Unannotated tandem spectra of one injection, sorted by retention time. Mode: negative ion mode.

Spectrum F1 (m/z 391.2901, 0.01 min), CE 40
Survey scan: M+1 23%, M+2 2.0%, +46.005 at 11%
59.0125 100
154.0600 5
184.9861 5
301.8036 5

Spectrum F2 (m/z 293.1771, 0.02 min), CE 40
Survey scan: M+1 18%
72.8824 11
96.9588 17
136.0887 36
192.1152 25
193.1584 63
220.1474 38
221.1542 100
236.1048 61
249.1866 21
293.1786 63

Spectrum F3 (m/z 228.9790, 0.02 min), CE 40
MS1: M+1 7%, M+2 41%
83.0239 100
130.9306 3
160.9774 12
228.9789 32

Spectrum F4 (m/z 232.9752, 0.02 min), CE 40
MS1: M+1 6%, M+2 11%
59.0126 100
132.8668 25
134.8643 27
188.9849 9
214.9147 2
232.9762 7

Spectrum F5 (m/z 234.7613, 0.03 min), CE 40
59.0127 54
110.8972 7
132.8672 24
134.8644 100
136.8615 38
137.8836 7
153.8453 8
234.7618 25

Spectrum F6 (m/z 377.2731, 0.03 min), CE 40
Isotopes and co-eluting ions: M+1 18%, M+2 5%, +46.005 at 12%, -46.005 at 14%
50.7250 67
52.0918 58
69.7275 62
87.8342 77
171.5708 69
273.7429 72
291.8723 83
301.7900 100
322.6497 72

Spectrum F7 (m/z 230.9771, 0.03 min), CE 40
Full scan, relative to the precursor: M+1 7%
59.0126 16
83.0239 100
130.9300 3
132.8667 34
162.9760 13
230.9767 35

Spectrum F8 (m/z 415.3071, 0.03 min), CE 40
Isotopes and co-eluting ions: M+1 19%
59.0126 100
85.0913 15
286.2437 19
301.7956 22

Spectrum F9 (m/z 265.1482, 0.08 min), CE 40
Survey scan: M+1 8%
50.0699 8
71.9755 8
96.9589 100
127.0729 8
166.0813 7
261.7742 8
265.1480 87

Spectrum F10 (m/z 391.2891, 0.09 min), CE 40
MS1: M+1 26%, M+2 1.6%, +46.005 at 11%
59.0126 100
136.9480 6
301.8016 7
301.9237 6
356.0424 6
356.0912 7

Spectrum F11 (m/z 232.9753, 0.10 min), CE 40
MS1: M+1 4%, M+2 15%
59.0125 100
100.9251 3
174.9019 2
188.9856 9
214.9135 4
232.9765 7

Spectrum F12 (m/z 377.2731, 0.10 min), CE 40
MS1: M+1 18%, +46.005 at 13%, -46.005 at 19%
63.2060 56
64.6795 61
70.4159 68
86.0216 75
92.0686 61
95.8410 61
116.2059 52
161.5967 63
164.2652 55
201.3965 64
301.8026 100

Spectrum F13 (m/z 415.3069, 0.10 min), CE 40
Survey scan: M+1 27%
58.9249 21
59.0127 100
130.8676 23
279.7495 28

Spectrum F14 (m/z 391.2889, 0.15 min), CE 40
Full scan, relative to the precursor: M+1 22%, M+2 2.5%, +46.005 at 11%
59.0125 100
66.0253 5
92.0018 5
206.9993 6
301.7917 11

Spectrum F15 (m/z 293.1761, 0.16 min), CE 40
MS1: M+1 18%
70.0292 12
96.9591 28
136.0882 22
158.0900 11
165.1201 11
192.1154 20
193.1592 62
220.1472 41
221.1549 100
236.1047 59
249.1852 26
293.1777 52

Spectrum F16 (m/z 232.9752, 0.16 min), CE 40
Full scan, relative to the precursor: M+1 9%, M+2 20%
59.0125 100
188.9438 3
188.9848 10
214.9142 6
232.9763 5

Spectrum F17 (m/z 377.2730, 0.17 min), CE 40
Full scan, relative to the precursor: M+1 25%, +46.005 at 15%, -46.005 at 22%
74.8854 64
161.8930 70
301.7794 100
312.9946 75

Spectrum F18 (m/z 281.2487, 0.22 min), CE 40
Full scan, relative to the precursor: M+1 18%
70.3107 1
281.2486 100

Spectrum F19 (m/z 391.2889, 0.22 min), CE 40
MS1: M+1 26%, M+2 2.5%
59.0125 100
118.9255 4
133.0017 5
301.8015 9
345.7989 5
356.3398 5

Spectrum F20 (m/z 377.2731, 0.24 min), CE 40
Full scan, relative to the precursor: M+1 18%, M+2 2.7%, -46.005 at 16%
50.6922 63
139.2614 64
182.4175 66
190.2111 62
301.8029 100
363.0951 68

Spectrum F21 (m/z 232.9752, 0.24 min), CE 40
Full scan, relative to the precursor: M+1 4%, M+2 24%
59.0125 100
103.8634 4
135.0697 5
188.9855 9
206.9155 4
214.9132 12
232.9752 6

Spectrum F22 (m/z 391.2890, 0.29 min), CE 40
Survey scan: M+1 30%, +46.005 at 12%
59.0125 100
157.9624 4
164.0960 4
165.1090 4

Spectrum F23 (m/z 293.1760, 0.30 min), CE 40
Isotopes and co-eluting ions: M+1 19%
96.9593 22
136.0888 40
192.1155 24
193.1589 72
220.1467 43
221.1544 100
236.1060 61
249.1857 23
293.1777 60

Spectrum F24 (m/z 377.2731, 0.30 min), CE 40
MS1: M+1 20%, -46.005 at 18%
62.0706 44
144.0175 42
301.7893 100
341.3039 46

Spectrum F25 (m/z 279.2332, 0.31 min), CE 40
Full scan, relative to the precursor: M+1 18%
50.1350 5
155.3987 5
279.2330 100

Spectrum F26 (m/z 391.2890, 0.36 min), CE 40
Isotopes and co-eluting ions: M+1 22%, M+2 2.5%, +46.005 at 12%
57.1915 4
59.0125 100
90.2317 4
118.5720 5
169.9923 4
301.7874 9

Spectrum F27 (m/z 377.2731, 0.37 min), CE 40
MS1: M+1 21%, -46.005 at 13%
58.3590 77
62.3736 69
77.6387 64
77.8070 63
134.6933 60
158.3401 72
161.9104 89
241.6911 66
280.4715 70
301.7790 81
301.8118 100

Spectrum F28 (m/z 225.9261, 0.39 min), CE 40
57.0333 17
61.9871 100
64.0512 3
141.0007 6
156.0115 7
179.8339 6
180.8308 7
225.9266 30

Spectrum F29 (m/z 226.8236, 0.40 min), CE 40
57.0333 5
61.9873 4
66.0087 5
96.9590 5
139.1117 100
143.8643 23
145.8616 11
160.8417 8
164.8352 9
165.0914 10
180.8303 89
183.1022 14
183.1387 7
209.0814 7
226.8241 9

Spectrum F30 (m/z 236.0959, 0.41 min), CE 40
63.9611 41
79.9561 100
116.0528 17
126.1274 8
172.1332 18
188.1101 11
236.0958 90

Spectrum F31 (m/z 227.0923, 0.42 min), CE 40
57.0335 4
67.8858 3
139.1118 100
165.0918 7
180.8303 6
183.1031 14
183.1386 13
227.0916 20

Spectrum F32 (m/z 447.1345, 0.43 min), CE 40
61.9871 9
78.9580 23
146.1785 8
148.9998 13
276.7282 8
301.8010 11
447.1346 100

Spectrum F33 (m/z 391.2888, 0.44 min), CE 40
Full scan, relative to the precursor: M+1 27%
59.0125 100
331.2687 2

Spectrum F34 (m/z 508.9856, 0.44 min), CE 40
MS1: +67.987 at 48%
52.9928 36
59.0125 44
87.9593 41
112.9846 77
127.0005 100
141.0161 47
272.1261 45
301.7796 57
301.8121 47
367.2719 56

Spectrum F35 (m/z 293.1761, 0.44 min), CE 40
96.9588 25
97.8741 14
120.9192 17
131.0347 14
134.1738 18
136.0883 41
191.8963 17
192.1149 39
193.1589 82
220.1458 41
221.1321 17
221.1534 100
236.1053 74
249.1846 37
293.1781 52

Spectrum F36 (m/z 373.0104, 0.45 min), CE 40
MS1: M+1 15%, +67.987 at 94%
59.0127 100
69.9457 25
127.0004 79
141.0154 69
280.3104 29
301.7844 26

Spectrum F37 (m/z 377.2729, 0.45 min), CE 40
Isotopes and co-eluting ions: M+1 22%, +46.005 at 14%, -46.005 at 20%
92.9986 60
121.8980 61
156.9358 71
301.7929 100
304.0320 65

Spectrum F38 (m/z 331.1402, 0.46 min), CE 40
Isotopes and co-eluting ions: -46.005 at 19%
59.0125 100
91.9291 24
106.8939 23
117.8429 22
123.0416 21
127.0005 46
141.0161 25
191.8783 22
314.0061 20

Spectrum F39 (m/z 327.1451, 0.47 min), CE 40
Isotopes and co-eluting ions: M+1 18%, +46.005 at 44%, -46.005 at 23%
100.0136 58
101.0597 100
283.1539 92
301.7950 98
327.1425 85

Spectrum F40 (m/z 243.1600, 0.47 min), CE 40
71.0221 27
76.9312 27
87.0072 29
181.1595 100
182.1631 62
225.1490 43
226.1528 86

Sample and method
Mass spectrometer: Thermo Q Exactive HF hybrid Orbitrap
Run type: blank
Title: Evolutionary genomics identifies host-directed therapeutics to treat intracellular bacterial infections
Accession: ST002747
